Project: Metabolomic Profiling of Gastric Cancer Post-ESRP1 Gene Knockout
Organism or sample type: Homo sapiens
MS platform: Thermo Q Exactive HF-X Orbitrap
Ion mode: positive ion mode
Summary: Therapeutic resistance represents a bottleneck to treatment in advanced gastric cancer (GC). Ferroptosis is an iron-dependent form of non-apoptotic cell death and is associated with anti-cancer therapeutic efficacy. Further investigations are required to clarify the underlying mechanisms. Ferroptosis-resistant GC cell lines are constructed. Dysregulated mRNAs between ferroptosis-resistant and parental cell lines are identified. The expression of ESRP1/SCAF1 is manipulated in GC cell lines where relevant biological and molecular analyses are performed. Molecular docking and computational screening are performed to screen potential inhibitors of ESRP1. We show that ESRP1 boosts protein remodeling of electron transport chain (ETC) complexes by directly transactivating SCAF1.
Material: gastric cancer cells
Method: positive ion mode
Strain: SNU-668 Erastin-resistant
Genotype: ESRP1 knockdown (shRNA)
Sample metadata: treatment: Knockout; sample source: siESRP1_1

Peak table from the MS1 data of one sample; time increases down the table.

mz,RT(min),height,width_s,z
88.076,3.35,6.5e6,16,-
83.536,3.36,6.8e6,8,-
149.048,3.36,1.1e6,38,-
73.532,3.37,1.2e7,4,-
82.014,3.37,6.8e6,3,-
432.279,3.38,1.0e6,4,-
373.213,3.38,9.6e5,3,2
114.095,3.38,8.9e5,3,-
396.721,3.39,1.6e6,3,2
95.049,3.39,1.0e6,48,-
245.185,3.40,5.8e6,3,1
222.112,3.40,2.3e6,128,-
190.089,3.40,1.1e6,6,-
73.532,3.42,1.1e7,3,-
194.081,3.45,8.8e6,4,1
262.055,3.45,1.1e6,4,-
216.063,3.45,8.0e5,4,-
396.176,3.46,1.0e6,3,-
103.561,3.48,7.3e6,6,-
102.128,3.49,1.2e7,13,-
86.097,3.49,3.6e6,6,-
112.006,3.49,2.4e6,54,-
74.033,3.49,1.8e6,6,-
114.074,3.49,9.6e6,8,1
103.112,3.49,8.4e6,6,-
88.076,3.49,6.6e6,3,-
125.038,3.49,2.2e6,32,-
554.587,3.49,9.2e5,3,3
83.536,3.50,8.4e6,7,-
82.014,3.50,7.5e6,6,-
91.058,3.51,3.2e6,44,-
346.196,3.51,2.9e6,4,1
219.112,3.51,9.4e5,3,-
187.144,3.51,9.2e5,5,-
100.025,3.52,9.4e6,16,-
85.102,3.52,2.1e6,62,-
187.107,3.52,1.1e6,3,-
202.086,3.52,1.0e6,3,-
540.777,3.52,1.0e6,5,-
209.165,3.52,9.8e5,8,-
190.623,3.52,7.9e5,5,-
398.205,3.53,3.3e6,4,1
425.223,3.53,1.8e6,4,1
408.233,3.53,1.6e6,4,1
322.248,3.53,6.8e6,7,1
88.076,3.53,6.0e6,2,-
202.131,3.53,2.5e6,3,2
378.214,3.53,2.4e6,5,1
476.306,3.53,1.0e6,3,-
385.316,3.54,7.7e6,6,1
357.285,3.54,1.4e6,6,-
458.242,3.54,1.0e6,3,2
102.092,3.55,1.1e7,3,-
73.532,3.56,1.4e7,9,-
103.112,3.56,8.2e6,4,-
95.044,3.56,6.7e6,5,-
74.531,3.56,2.2e6,35,-
114.074,3.57,9.1e6,10,-
322.175,3.57,1.3e6,4,-
262.110,3.57,1.0e6,3,-
102.092,3.58,1.0e7,4,-
83.086,3.58,5.2e6,31,-
214.063,3.59,4.6e6,3,1
73.532,3.60,1.2e7,2,-
245.185,3.60,2.1e6,4,-
102.128,3.60,1.4e7,9,-
88.112,3.60,4.8e6,17,-
104.061,3.60,1.1e6,12,-
335.105,3.61,9.6e6,3,1
82.014,3.63,7.9e6,2,-
84.096,3.63,1.8e6,7,-
119.086,3.63,1.8e6,68,-
88.112,3.63,4.8e6,4,-
639.856,3.63,2.2e6,3,2
540.526,3.63,7.8e5,6,-
83.536,3.64,8.6e6,10,-
74.033,3.64,2.1e6,14,-
100.025,3.65,1.0e7,8,-
102.092,3.66,1.1e7,5,-
103.112,3.66,8.0e6,4,-
520.332,3.67,8.1e5,3,-
243.133,3.68,9.4e5,4,-
102.128,3.69,1.4e7,3,-
103.112,3.69,7.6e6,2,-
88.076,3.69,6.4e6,7,-
84.067,3.69,2.1e6,12,-
437.863,3.70,1.0e6,6,3
834.700,3.71,8.6e5,2,1
102.092,3.71,9.1e6,1,-
100.025,3.72,1.0e7,7,-
83.536,3.73,8.9e6,2,-
103.112,3.73,7.5e6,2,-
783.627,3.73,9.1e5,7,-
102.092,3.74,1.1e7,8,-
114.074,3.74,9.1e6,3,-
95.044,3.74,7.3e6,11,-
83.086,3.74,5.1e6,16,-
74.033,3.74,2.1e6,8,-
464.251,3.74,1.0e6,3,2
530.595,3.74,9.5e5,4,-
777.633,3.75,3.1e6,7,2
132.102,3.76,9.5e6,5,-
88.076,3.76,5.8e6,2,-
777.884,3.76,4.9e6,7,2
778.637,3.76,1.3e6,6,-
783.376,3.77,1.5e6,2,-
530.261,3.77,1.3e6,4,-
467.321,3.77,1.2e6,4,1
417.233,3.78,9.7e5,4,-
100.025,3.79,1.0e7,3,-
115.095,3.80,3.4e6,115,-
82.014,3.81,8.2e6,3,-
84.095,3.81,2.1e6,7,-
132.102,3.81,9.8e6,7,-
88.112,3.81,5.8e6,9,-
114.074,3.82,9.1e6,4,-
279.170,3.83,1.3e6,3,-
593.705,3.85,1.0e6,6,-
948.464,3.85,1.5e6,8,-
88.076,3.86,6.2e6,6,-
84.067,3.87,2.0e6,4,-
114.074,3.88,9.3e6,10,-
82.014,3.88,8.7e6,5,-
81.521,3.88,1.8e6,120,-
594.306,3.88,1.2e6,8,-
948.213,3.88,9.7e5,7,-
380.181,3.88,7.9e5,3,-
83.536,3.88,9.8e6,15,-
759.372,3.88,9.2e5,10,-
758.571,3.88,8.0e5,6,-
100.025,3.89,1.1e7,5,1
759.172,3.89,1.6e6,9,-
94.065,3.89,1.3e6,7,-
102.092,3.90,1.1e7,9,-
758.972,3.91,1.6e6,8,-
84.096,3.92,2.0e6,5,-
84.075,3.92,8.0e5,7,-
758.772,3.92,1.3e6,11,-
318.180,3.92,8.3e5,4,-
198.127,3.93,1.4e6,5,-
948.713,3.93,1.0e6,11,-
149.048,3.94,1.2e6,32,-
374.228,3.94,1.1e6,3,-
105.004,3.95,4.2e6,136,-
102.092,3.96,1.2e7,8,-
84.067,3.96,2.1e6,5,-
303.177,3.96,1.5e6,10,-
637.312,3.96,8.0e5,4,2
132.102,3.96,9.8e6,13,-
82.014,3.96,8.2e6,4,-
74.033,3.96,2.8e6,4,-
84.078,3.96,2.1e6,14,-
609.003,3.98,1.4e6,2,3
172.133,3.99,2.0e6,14,-
260.185,3.99,1.2e7,3,1
109.101,4.00,1.7e6,83,-
104.063,4.00,8.4e5,10,-
100.025,4.01,1.1e7,10,-
114.073,4.02,8.9e6,2,1
142.122,4.02,1.3e6,5,-
593.905,4.03,2.0e6,14,-
170.117,4.03,1.5e6,4,-
742.129,4.03,1.2e6,11,-
188.128,4.03,1.1e6,4,-
735.963,4.03,9.3e5,7,-
594.506,4.03,7.7e5,6,-
302.207,4.03,1.2e6,3,-
74.033,4.04,2.5e6,9,-
111.117,4.04,2.3e6,153,-
84.096,4.04,1.7e6,5,-
84.067,4.06,2.2e6,6,-
103.112,4.06,8.7e6,11,-
94.065,4.06,1.3e6,8,-
82.014,4.07,9.4e6,6,-
279.170,4.07,2.2e6,4,-
289.157,4.08,2.0e6,4,-
498.400,4.09,3.3e6,5,1
491.298,4.09,1.8e6,4,1
475.324,4.10,1.1e7,4,1
114.073,4.10,9.3e6,5,1
238.160,4.10,5.3e6,4,2
102.022,4.10,2.1e6,84,-
470.369,4.10,1.6e6,5,1
103.112,4.10,8.2e6,7,-
88.076,4.10,6.4e6,15,-
511.289,4.10,3.2e6,3,1
435.332,4.10,1.9e6,5,-
594.106,4.10,1.5e6,19,-
538.307,4.10,1.1e6,4,-
571.097,4.10,1.1e6,3,-
495.088,4.10,1.1e6,7,-
446.259,4.10,8.2e5,2,-
83.086,4.11,5.6e6,20,-
100.025,4.12,1.2e7,9,-
107.001,4.12,8.3e5,105,-
792.410,4.13,1.2e6,4,-
91.058,4.14,2.9e6,41,-
114.073,4.14,9.4e6,7,-
102.092,4.15,1.1e7,8,-
186.112,4.15,1.3e6,4,-
